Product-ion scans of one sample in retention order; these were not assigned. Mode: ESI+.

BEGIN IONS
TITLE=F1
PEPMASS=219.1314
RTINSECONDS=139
118.0376 3
127.0086 3
130.0394 11
131.0475 24
132.0537 3
142.0403 3
143.0487 16
144.0537 6
146.0366 5
147.0413 3
150.0391 3
158.0375 5
159.0449 56
160.0519 13
174.0701 100
175.0731 10
178.0751 3
187.0671 36
188.0711 4
200.0496 3
202.0914 18
217.1156 3
END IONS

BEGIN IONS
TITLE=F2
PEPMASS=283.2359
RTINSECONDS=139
70.0312 2
72.0471 10
84.0491 2
86.0650 2
97.0349 9
98.0664 3
99.0621 2
110.0443 3
120.0533 2
126.0762 92
127.0799 6
128.0933 3
136.0499 2
137.0820 3
154.0740 25
164.0959 3
168.1162 2
196.1617 20
206.1474 3
207.1284 4
224.1584 100
225.1613 13
END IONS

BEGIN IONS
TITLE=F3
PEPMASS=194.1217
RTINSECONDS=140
72.0475 28
91.0240 10
97.0461 9
107.0209 51
119.0223 13
121.0373 6
122.0343 7
126.0725 7
134.0349 31
135.0191 5
136.0506 81
137.0541 6
146.0367 6
147.0567 8
148.0519 10
151.0624 8
164.0728 8
164.0960 39
172.0553 7
176.0860 100
177.0892 9
190.0668 9
END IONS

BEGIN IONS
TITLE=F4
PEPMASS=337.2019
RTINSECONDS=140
69.0355 1
97.0355 1
107.0206 2
119.0224 4
123.0175 5
136.0506 51
137.0543 4
147.0201 4
162.0325 14
163.0365 1
165.0326 20
166.0359 2
182.0606 14
183.0634 1
190.0667 15
191.0693 2
208.0422 2
232.1167 5
250.1294 3
278.1261 1
291.1942 2
337.2017 100
END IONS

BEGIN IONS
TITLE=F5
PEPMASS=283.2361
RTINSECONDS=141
72.0476 13
97.0353 10
99.0639 2
110.0426 3
120.0538 2
126.0763 83
127.0792 5
128.0905 4
137.0825 2
154.0742 27
164.0963 2
168.1179 2
181.1009 3
196.1615 23
197.1649 2
206.1461 3
207.1311 5
224.1585 100
225.1619 12
END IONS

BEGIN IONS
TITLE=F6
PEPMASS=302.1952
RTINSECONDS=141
72.0474 49
84.0496 22
86.0654 23
110.0422 10
112.0849 20
116.0433 8
127.0067 7
130.0400 14
132.0553 25
132.0746 9
142.0620 20
143.0935 100
144.0565 29
146.0353 12
157.1112 10
159.0688 62
160.0546 8
170.0389 18
171.0921 6
188.0509 27
285.1095 9
302.1960 16
END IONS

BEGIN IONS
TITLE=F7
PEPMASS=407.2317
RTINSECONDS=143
86.0652 12
96.0145 7
128.0808 6
164.0847 50
165.0879 6
168.0798 7
194.0980 13
196.1137 19
210.0942 17
212.1102 35
213.1133 5
230.1220 100
231.1248 13
245.1697 9
258.1185 10
277.1776 6
323.1855 89
324.1884 17
353.1974 22
371.2086 26
372.2124 5
389.2199 8
END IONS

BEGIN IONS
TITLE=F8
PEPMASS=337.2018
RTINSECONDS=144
70.0320 3
86.0652 3
110.0430 7
119.0230 6
120.0545 5
123.0173 7
127.0080 3
130.0393 3
134.0357 3
136.0505 62
137.0533 5
147.0201 6
160.0530 3
162.0325 17
165.0322 24
175.0982 3
182.0608 16
185.0780 3
190.0667 16
232.1161 6
250.1284 3
337.2018 100
END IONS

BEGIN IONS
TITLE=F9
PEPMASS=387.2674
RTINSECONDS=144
97.0462 12
136.0514 3
150.0788 5
151.0637 3
164.0862 3
176.0859 31
177.0888 3
188.0520 3
204.1196 11
206.1466 26
207.1323 5
207.1461 4
230.1125 22
231.1169 3
232.1226 6
258.1089 100
259.1124 16
300.1950 48
301.1973 9
328.1914 60
329.1936 10
387.2671 5
END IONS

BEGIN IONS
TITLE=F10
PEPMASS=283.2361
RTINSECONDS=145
72.0475 13
84.0490 3
97.0351 11
107.0206 3
110.0429 4
120.0535 7
126.0763 85
127.0064 4
127.0788 6
128.0906 3
136.0499 4
137.0831 3
154.0743 26
155.0771 3
176.0865 4
185.0792 4
194.1216 4
196.1618 22
206.1448 4
207.1294 4
224.1586 100
225.1621 12
END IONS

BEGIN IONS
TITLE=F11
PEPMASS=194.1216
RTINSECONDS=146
72.0475 29
91.0239 10
97.0458 11
107.0207 52
119.0224 15
122.0345 8
126.0689 8
133.0375 6
134.0351 30
135.0189 6
136.0508 81
137.0537 7
146.0369 6
147.0564 8
148.0526 9
151.0627 9
164.0723 9
164.0963 38
172.0540 10
176.0859 100
177.0896 9
190.0671 7
END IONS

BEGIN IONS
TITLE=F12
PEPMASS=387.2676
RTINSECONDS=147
97.0461 12
107.0207 3
136.0513 3
150.0791 5
164.0917 3
176.0860 33
177.0890 4
188.0509 3
204.1199 8
206.1468 29
207.1323 5
230.1119 22
231.1166 3
232.1228 5
258.1093 100
259.1123 14
300.1952 49
301.1982 9
328.1915 61
329.1946 12
330.2041 4
387.2683 6
END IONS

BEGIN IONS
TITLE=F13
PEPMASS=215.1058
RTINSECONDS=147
117.0306 4
118.0370 9
127.0062 15
130.0397 13
146.0366 21
154.0425 4
158.0367 6
159.0451 14
160.0523 7
168.0589 4
169.0308 45
170.0379 18
172.0532 5
174.0698 13
183.0484 6
185.0507 15
187.0665 36
188.0722 4
199.0674 58
200.0751 100
201.0803 11
202.0919 23
END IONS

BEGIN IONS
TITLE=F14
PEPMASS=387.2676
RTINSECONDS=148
97.0464 11
136.0507 4
150.0788 5
176.0862 30
177.0897 4
188.0515 4
204.1200 10
206.1465 26
207.1320 6
230.1113 21
231.1159 4
232.1215 5
258.1090 100
259.1124 15
260.1206 4
300.1955 50
301.1982 10
310.1808 3
328.1912 62
329.1950 12
330.2028 4
387.2675 5
END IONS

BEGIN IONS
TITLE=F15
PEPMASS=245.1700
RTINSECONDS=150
84.0133 8
86.0652 100
87.0687 4
91.0241 3
97.0090 3
105.0418 5
120.0535 5
127.0065 4
132.0775 8
156.0584 3
159.0436 3
160.0533 21
166.0460 3
167.0321 3
172.0522 3
174.0693 3
184.0575 4
185.0596 4
185.0848 5
199.0711 5
227.0668 15
245.1698 5
END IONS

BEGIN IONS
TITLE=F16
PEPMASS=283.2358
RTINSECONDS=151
70.0312 4
72.0474 11
86.0657 5
97.0353 10
98.0670 3
110.0426 5
112.0589 4
120.0537 11
126.0761 87
127.0786 7
128.0926 5
137.0842 3
154.0742 23
164.0942 4
168.1159 3
175.0964 4
176.0863 6
185.0781 4
196.1614 25
207.1322 4
224.1588 100
225.1619 13
END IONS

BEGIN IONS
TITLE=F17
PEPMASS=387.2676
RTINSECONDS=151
86.0651 3
97.0462 13
107.0209 4
136.0508 4
150.0789 6
176.0861 32
177.0895 4
188.0520 4
204.1201 10
206.1467 25
207.1318 4
230.1118 21
231.1176 3
232.1232 6
258.1089 100
259.1124 15
300.1951 48
301.1979 9
328.1912 59
329.1948 10
330.2041 4
387.2663 6
END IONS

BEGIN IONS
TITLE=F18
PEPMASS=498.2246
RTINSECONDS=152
86.0653 3
110.0427 3
111.0266 2
127.0066 28
130.0394 3
136.0500 3
145.0191 20
185.0779 6
186.0854 6
187.0895 3
213.1065 2
233.1002 2
269.1409 2
377.1447 5
395.1565 35
396.1598 8
397.1551 3
411.1516 3
454.2321 100
455.2352 27
456.2320 8
498.2232 5
END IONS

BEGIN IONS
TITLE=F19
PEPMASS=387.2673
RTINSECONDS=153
72.0478 4
86.0653 5
97.0463 14
136.0508 4
149.0724 5
150.0783 5
176.0859 35
177.0888 4
204.1198 10
206.1469 28
207.1320 6
230.1120 22
231.1164 4
232.1222 6
258.1091 100
259.1123 15
260.1212 5
300.1949 51
301.1978 9
328.1910 58
329.1951 11
387.2664 5
END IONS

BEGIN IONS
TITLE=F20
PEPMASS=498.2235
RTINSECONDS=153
86.0646 6
110.0429 6
120.0544 4
127.0066 41
136.0504 5
145.0190 30
169.0764 4
185.0776 9
186.0843 9
187.0892 5
213.1056 5
221.1103 4
240.0859 4
377.1420 6
395.1564 39
396.1594 11
411.1518 5
442.2716 5
454.2318 100
455.2346 28
456.2326 9
498.2244 6
END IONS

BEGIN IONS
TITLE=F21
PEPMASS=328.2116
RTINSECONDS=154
70.0315 48
72.0473 16
86.0656 34
107.0206 6
110.0435 13
120.0538 9
127.0079 7
129.0770 8
136.0497 11
169.1118 100
170.1140 6
176.0865 10
183.1284 7
185.0785 8
185.1455 10
197.1086 17
201.0472 6
215.1216 44
231.1536 8
259.0390 6
299.0918 7
311.1856 7
END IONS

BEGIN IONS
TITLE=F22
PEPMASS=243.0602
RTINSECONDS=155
155.0375 18
156.0217 8
183.0349 100
184.0381 11
201.0470 63
202.0504 7
211.0324 3
229.0436 4
243.0605 3
END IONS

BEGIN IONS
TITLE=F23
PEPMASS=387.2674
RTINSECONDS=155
72.0473 5
97.0464 12
136.0505 4
149.0727 6
150.0781 5
176.0861 30
177.0892 4
188.0514 5
204.1199 10
206.1469 27
207.1327 4
209.1352 6
230.1112 20
232.1225 6
258.1091 100
259.1120 14
300.1952 47
301.1974 9
328.1915 57
329.1937 11
330.2056 4
387.2680 4
END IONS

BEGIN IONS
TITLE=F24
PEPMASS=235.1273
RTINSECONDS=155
130.0397 4
131.0472 10
142.0405 2
143.0484 12
144.0556 4
159.0452 38
160.0487 4
174.0701 100
175.0734 10
END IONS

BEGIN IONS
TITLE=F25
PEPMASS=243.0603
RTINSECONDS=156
155.0376 19
156.0214 10
183.0348 100
184.0385 11
201.0467 60
202.0507 7
211.0327 2
229.0445 4
243.0608 3
END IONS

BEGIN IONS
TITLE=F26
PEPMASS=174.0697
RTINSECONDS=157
91.0236 3
103.0249 3
104.0324 5
105.0294 4
115.0262 9
116.0265 3
117.0322 4
130.0395 100
131.0470 93
132.0304 3
132.0512 8
142.0414 8
143.0487 48
144.0533 7
158.0369 8
159.0449 81
160.0490 10
174.0693 27
END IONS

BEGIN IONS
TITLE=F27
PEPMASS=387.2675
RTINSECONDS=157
86.0655 6
97.0462 10
110.0430 7
133.0603 6
136.0514 6
150.0786 6
156.0536 9
176.0860 32
177.0901 5
189.0706 7
204.1192 11
206.1472 28
207.1308 6
230.1110 20
232.1221 6
258.1089 100
259.1125 15
300.1952 54
301.1969 9
328.1917 59
329.1949 12
387.2673 6
END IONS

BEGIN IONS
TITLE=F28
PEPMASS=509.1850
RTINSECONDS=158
86.0653 5
110.0427 4
120.0542 4
136.0515 3
185.0773 5
186.0850 4
187.0871 2
187.1243 3
200.0713 3
243.0722 59
244.0743 9
245.1698 5
265.1406 6
279.1210 3
295.1534 4
313.1649 3
359.1272 5
375.1217 5
377.1375 100
378.1405 21
379.1427 4
424.2380 3
END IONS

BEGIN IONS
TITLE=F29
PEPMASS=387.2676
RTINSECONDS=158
72.0479 5
86.0650 6
97.0459 11
136.0509 6
150.0783 5
156.0545 5
176.0860 31
185.0774 5
189.0715 8
204.1201 8
206.1471 29
230.1111 22
232.1243 6
258.1092 100
259.1121 17
266.0236 7
300.1953 51
301.1984 9
328.1916 61
329.1944 11
330.2061 5
387.2683 5
END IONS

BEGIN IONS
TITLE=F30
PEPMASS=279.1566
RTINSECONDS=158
69.0363 7
86.0654 100
87.0677 7
103.0238 4
105.0418 3
120.0541 69
121.0578 5
127.0059 3
130.0411 4
131.0228 4
144.0560 5
146.0368 6
160.0527 8
166.0643 17
170.0382 5
174.0717 3
183.0471 5
186.0722 4
188.0814 3
198.0726 9
200.0874 5
201.0840 4
END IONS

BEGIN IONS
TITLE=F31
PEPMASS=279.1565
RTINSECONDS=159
69.0364 12
84.0493 2
86.0654 100
87.0690 7
102.0266 2
103.0250 5
110.0433 5
120.0539 64
121.0572 6
126.0751 3
127.0055 3
130.0395 3
131.0237 2
132.0555 2
144.0556 3
146.0366 5
149.0369 2
160.0527 5
166.0646 12
185.0749 3
224.1568 2
END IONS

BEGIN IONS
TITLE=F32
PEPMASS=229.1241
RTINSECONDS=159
70.0315 8
82.0306 3
91.0231 4
93.0393 5
98.9443 3
99.9910 3
105.0404 5
107.0316 2
124.9903 5
125.9980 6
127.0064 25
130.0425 4
131.0590 3
143.0016 3
154.0429 3
167.0473 3
168.0582 12
170.0428 5
172.0534 2
185.0772 8
186.0814 2
229.1242 100
END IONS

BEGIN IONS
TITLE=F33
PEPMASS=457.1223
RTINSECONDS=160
70.0318 34
86.0647 82
110.0421 76
116.0429 32
120.0541 40
127.0093 37
129.0770 44
136.0504 38
154.0269 34
156.0535 37
162.0149 38
169.1115 38
185.0776 65
186.0834 32
188.0507 53
197.1087 35
214.0528 57
215.1214 43
229.1383 42
232.0652 100
244.1051 31
415.1746 43
END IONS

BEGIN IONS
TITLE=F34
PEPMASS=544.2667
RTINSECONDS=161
111.0261 2
127.0063 31
145.0190 18
185.0771 2
186.0859 3
405.1784 2
423.1890 4
441.2000 15
442.2028 4
500.2751 100
501.2787 29
502.2763 8
544.2654 3
END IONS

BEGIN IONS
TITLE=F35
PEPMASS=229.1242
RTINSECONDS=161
70.0326 9
93.0136 5
105.0411 16
107.0207 9
110.0426 11
112.0103 4
119.0588 5
121.0746 4
125.9984 9
127.0061 66
128.0093 6
130.0375 6
131.0587 4
137.0688 5
143.0045 4
167.0531 4
168.0601 18
169.0591 4
170.0523 9
172.0487 5
186.0850 4
229.1240 100
END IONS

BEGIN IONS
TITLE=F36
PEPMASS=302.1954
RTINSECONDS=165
86.0655 100
107.0211 7
110.0436 7
120.0537 8
127.0074 7
130.0405 4
132.0572 5
132.0766 31
143.0937 69
144.0978 5
145.0777 5
149.0458 6
159.0682 4
160.0523 6
168.0375 7
169.0793 6
171.0905 6
187.0920 5
189.1030 13
231.0420 5
251.0662 7
287.0969 6
END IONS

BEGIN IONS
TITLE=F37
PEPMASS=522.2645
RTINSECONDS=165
86.0652 27
164.0850 57
194.0981 31
196.1138 28
212.1106 28
221.1111 19
230.1224 100
278.1373 18
279.1215 67
307.1176 55
309.1323 21
319.1178 24
325.1296 46
327.1450 23
337.1305 19
355.1421 19
420.2068 20
437.2343 42
438.2188 89
439.2220 21
450.2198 39
468.2305 32
END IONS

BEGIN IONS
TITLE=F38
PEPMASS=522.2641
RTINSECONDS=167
86.0654 28
132.0771 19
164.0851 54
194.0986 24
196.1141 20
212.1099 28
230.1223 97
264.1089 21
279.1205 78
307.1180 60
309.1317 24
319.1185 24
325.1289 49
327.1454 25
355.1425 19
420.2067 19
437.2328 29
438.2191 100
439.2209 26
450.2195 30
468.2306 30
489.1371 32
END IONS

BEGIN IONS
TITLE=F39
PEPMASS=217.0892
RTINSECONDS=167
83.0176 42
91.0239 7
101.0311 10
105.0407 11
111.0159 63
113.0313 20
117.0431 6
119.0227 8
127.0490 15
129.0311 5
129.0429 6
130.0412 6
131.0230 10
131.0611 7
147.0196 8
155.0469 100
156.0508 5
159.0939 9
173.0593 34
174.0693 6
187.0658 8
217.0929 7
END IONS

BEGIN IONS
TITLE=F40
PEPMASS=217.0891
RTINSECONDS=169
83.0176 38
91.0236 9
93.0397 3
99.0148 13
101.0308 19
105.0412 5
111.0162 71
113.0316 18
117.0429 9
127.0491 17
129.0411 4
131.0587 10
135.0546 4
137.0352 6
145.0765 4
155.0473 100
156.0495 7
159.0946 8
173.0593 42
174.0663 4
187.0663 4
217.0894 8
END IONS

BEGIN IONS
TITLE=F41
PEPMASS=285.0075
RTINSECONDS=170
65.0039 4
92.0191 77
93.0227 6
105.0403 2
108.0161 100
109.0198 6
110.0326 6
126.0768 5
127.0059 4
129.9905 11
131.9885 4
146.0362 2
155.9884 81
156.9911 5
157.9845 3
160.0540 5
185.0759 2
224.1579 4
END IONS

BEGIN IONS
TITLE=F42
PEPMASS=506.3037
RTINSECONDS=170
150.0679 12
164.0850 25
185.1446 12
194.0985 15
196.1140 21
198.0935 37
212.1102 25
216.1054 26
230.1223 100
231.1253 11
248.1336 22
263.1613 74
264.1645 13
291.1573 29
293.1733 26
309.1697 12
311.1851 41
329.1973 12
339.1819 12
422.2588 45
434.2592 12
452.2702 24
END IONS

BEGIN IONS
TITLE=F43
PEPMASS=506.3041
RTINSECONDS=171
150.0679 16
164.0849 32
185.1452 12
194.0980 19
196.1145 14
198.0932 36
212.1108 26
216.1054 23
230.1222 98
231.1256 12
248.1340 22
263.1614 100
264.1646 18
291.1578 38
293.1734 35
309.1702 15
311.1852 37
321.1698 11
339.1815 12
422.2591 49
423.2616 14
452.2699 23
END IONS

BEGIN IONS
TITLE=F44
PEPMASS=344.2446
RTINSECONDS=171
70.0308 6
72.0472 21
86.0652 100
87.0683 5
97.0456 3
99.0636 3
116.0440 3
132.0767 12
170.0578 3
176.0854 22
177.0890 3
183.0923 4
183.1273 4
185.1446 77
186.0356 3
186.1482 5
213.1423 9
218.0628 4
222.1423 5
229.1374 12
231.1190 3
231.1538 19
END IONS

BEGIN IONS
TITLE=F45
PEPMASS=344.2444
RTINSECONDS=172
70.0310 5
72.0475 26
86.0652 100
99.0623 7
107.0215 5
132.0765 10
176.0858 50
177.0888 6
183.0929 6
183.1278 6
185.0783 5
185.1445 56
186.1478 7
213.1420 8
218.0637 6
222.1429 14
231.1183 6
231.1535 13
232.1287 5
245.1711 5
260.1245 5
284.0793 6
END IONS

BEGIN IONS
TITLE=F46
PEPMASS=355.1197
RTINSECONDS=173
86.0659 5
120.0551 3
127.0060 5
130.0400 6
136.0373 4
146.0356 6
158.0387 5
159.0450 100
160.0499 14
174.0335 10
175.0394 3
185.0773 3
187.0671 28
188.0683 4
202.0912 15
264.0528 5
292.0473 3
310.0611 5
312.0755 100
313.0789 13
353.1473 6
355.1194 32
END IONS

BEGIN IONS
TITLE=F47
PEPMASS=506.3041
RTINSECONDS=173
164.0847 27
185.1445 13
194.0980 18
196.1142 21
198.0933 39
212.1104 25
216.1053 17
230.1221 100
248.1341 24
263.1606 91
264.1645 18
291.1575 35
293.1729 35
309.1694 14
311.1852 52
321.1701 13
329.1965 12
339.1802 14
422.2589 50
423.2614 13
434.2579 12
452.2695 25
END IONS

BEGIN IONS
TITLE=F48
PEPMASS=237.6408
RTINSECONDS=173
72.0473 5
91.0233 5
125.0812 3
130.0395 22
131.0415 6
145.0502 16
146.0364 13
154.0623 4
157.0523 7
171.0319 5
173.0508 4
174.0335 5
174.0706 6
182.0777 3
185.1444 100
186.0954 7
186.1482 13
191.0618 10
199.1039 18
206.1243 5
213.1415 8
236.1335 23
END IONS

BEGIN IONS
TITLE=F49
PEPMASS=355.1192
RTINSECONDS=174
130.0395 4
146.0358 6
158.0376 4
159.0451 100
160.0493 11
174.0340 9
175.0409 3
187.0665 27
188.0707 4
202.0911 18
264.0522 3
282.0616 2
292.0485 2
294.0626 2
298.0579 3
310.0591 5
312.0750 88
313.0776 14
314.0821 2
353.1476 2
355.1198 24
END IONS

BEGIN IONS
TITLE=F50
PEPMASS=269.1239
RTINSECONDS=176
79.0220 33
81.0384 26
84.9969 29
91.0244 68
93.0395 52
105.0411 44
107.0206 100
117.0422 31
121.0383 40
123.0529 27
131.0593 54
135.0198 29
135.0553 62
141.0455 38
145.0770 60
153.0320 41
159.0948 34
169.0790 34
173.0748 54
187.0913 53
191.0874 29
215.0888 31
END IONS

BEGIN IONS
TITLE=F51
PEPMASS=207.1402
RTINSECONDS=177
73.0315 100
74.0355 3
91.0253 7
98.9452 2
105.0418 10
115.0268 11
117.0322 5
118.0344 2
119.0587 3
131.0592 4
131.0808 2
132.0555 8
133.0387 3
133.0772 2
143.0488 3
147.0926 4
149.0707 2
159.0452 3
160.0527 46
161.0571 12
END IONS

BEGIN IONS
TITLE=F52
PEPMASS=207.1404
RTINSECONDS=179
73.0314 82
79.0220 5
91.0232 12
93.0390 6
105.0412 18
115.0262 17
117.0312 9
119.0589 8
121.0739 6
128.0356 4
129.0440 5
131.0583 12
132.0559 19
133.0394 6
133.0756 12
142.0413 7
143.0474 4
145.0772 10
146.0372 5
159.0460 6
160.0532 100
161.0565 18
END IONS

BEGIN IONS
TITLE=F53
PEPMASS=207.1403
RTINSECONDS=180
73.0320 30
79.0222 5
91.0230 10
98.9448 8
105.0413 20
115.0272 17
117.0301 13
131.0578 5
132.0553 15
133.0378 6
137.0809 5
142.0400 8
143.0555 4
147.0597 8
150.9828 7
159.0443 8
160.0531 100
161.0567 12
164.9979 4
168.9951 16
187.0071 9
205.0180 4
END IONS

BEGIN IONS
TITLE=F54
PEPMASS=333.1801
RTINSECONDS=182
79.0222 49
81.0385 59
91.0236 47
93.0401 65
105.0412 53
107.0201 53
107.0580 67
117.0425 65
119.0580 65
123.0533 66
130.0397 99
131.0602 84
135.0559 100
137.0346 69
149.0725 58
151.0522 48
160.0531 56
163.0531 94
181.0652 61
215.1238 49
243.1209 82
261.1349 71
END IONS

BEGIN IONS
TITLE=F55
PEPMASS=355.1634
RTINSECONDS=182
86.0655 26
120.0538 9
130.0388 20
131.0427 11
132.0554 22
133.0587 16
137.0351 37
144.0568 18
145.0589 17
146.0360 10
159.0694 61
160.0536 34
160.0719 41
170.0392 14
171.0421 14
185.0770 14
199.1629 13
216.1054 11
262.0745 9
321.1241 9
353.1479 13
355.1636 100
END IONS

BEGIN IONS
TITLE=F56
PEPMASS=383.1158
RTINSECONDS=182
120.0538 7
127.0068 2
128.0237 6
130.0390 3
132.0189 12
146.0361 100
147.0396 11
174.0336 5
180.0810 2
185.0784 3
END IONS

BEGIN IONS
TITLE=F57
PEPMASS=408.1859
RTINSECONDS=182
86.0653 7
120.0542 15
130.0393 8
132.0546 6
146.0363 39
159.0694 8
160.0528 24
170.0398 8
172.0547 11
174.0344 5
174.0699 100
175.0737 12
184.0695 12
186.0347 11
198.0358 7
204.0469 6
205.1149 7
215.1001 10
217.1164 26
241.0795 5
303.1030 6
331.0972 10
END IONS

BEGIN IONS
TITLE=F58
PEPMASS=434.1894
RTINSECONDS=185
75.9888 7
84.0128 2
99.0510 5
109.0730 3
115.9892 3
127.0858 16
129.0400 4
130.0242 5
142.0080 3
143.9874 5
159.0611 100
160.0643 10
161.0579 4
161.9995 24
179.0277 26
184.0953 4
202.1071 19
203.1103 2
233.0427 9
287.1296 27
288.1310 4
359.1541 11
END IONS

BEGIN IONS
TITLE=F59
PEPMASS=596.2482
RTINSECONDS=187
96.9988 8
130.0242 22
159.0615 65
161.9997 9
164.0492 13
179.0277 15
185.0784 8
202.1069 13
208.0422 100
209.0452 12
226.0530 13
238.0553 67
239.0574 8
245.0426 10
256.0660 25
274.0773 18
279.1441 9
287.1300 34
305.1404 15
341.1843 13
512.2031 27
513.2073 10
END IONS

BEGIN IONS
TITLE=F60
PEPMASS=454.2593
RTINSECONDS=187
86.0657 32
120.0535 26
130.0385 15
132.0556 21
159.0691 27
166.0640 17
174.0548 16
184.0404 21
185.0784 22
187.0658 15
199.1605 14
200.0731 46
202.0516 19
211.0563 15
220.0641 100
229.1367 15
246.0844 13
327.1233 41
370.2135 16
418.2352 39
436.2480 36
454.2626 15
END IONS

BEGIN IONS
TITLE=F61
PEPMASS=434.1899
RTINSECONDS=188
75.9888 9
84.0132 4
99.0507 7
109.0729 6
115.9894 5
127.0858 16
129.0398 4
130.0244 5
142.0073 4
143.9876 5
159.0614 100
160.0640 9
161.0585 4
161.9995 23
179.0276 20
184.0950 4
202.1070 14
219.0478 4
233.0427 7
287.1298 20
288.1317 3
359.1546 8
END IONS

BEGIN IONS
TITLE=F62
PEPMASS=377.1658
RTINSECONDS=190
84.0124 7
109.0733 7
122.0002 20
127.0861 16
130.0263 6
130.0385 8
142.0079 7
142.0399 6
159.0611 100
160.0620 9
170.0389 10
185.0775 17
188.0182 6
198.0354 14
236.1327 8
259.1093 9
269.0950 9
271.1093 7
287.1054 33
288.1097 8
315.1013 29
316.1031 7
END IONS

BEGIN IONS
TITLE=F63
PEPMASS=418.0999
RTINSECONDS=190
86.0653 4
108.0154 2
130.0391 3
136.0143 12
139.9926 4
144.0773 2
146.0356 3
158.0950 10
159.0688 3
162.0148 13
170.0383 3
209.0368 7
211.0530 12
232.0259 4
236.0797 4
237.0848 2
243.0272 4
269.0599 5
282.0855 4
287.0425 100
288.0458 13
297.0587 2
END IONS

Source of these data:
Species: Amanita porphyria
Mass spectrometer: impact HD
Sample: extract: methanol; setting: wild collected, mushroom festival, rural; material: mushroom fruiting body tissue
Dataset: Mount Pisgah Mushrooms 2019 Samples
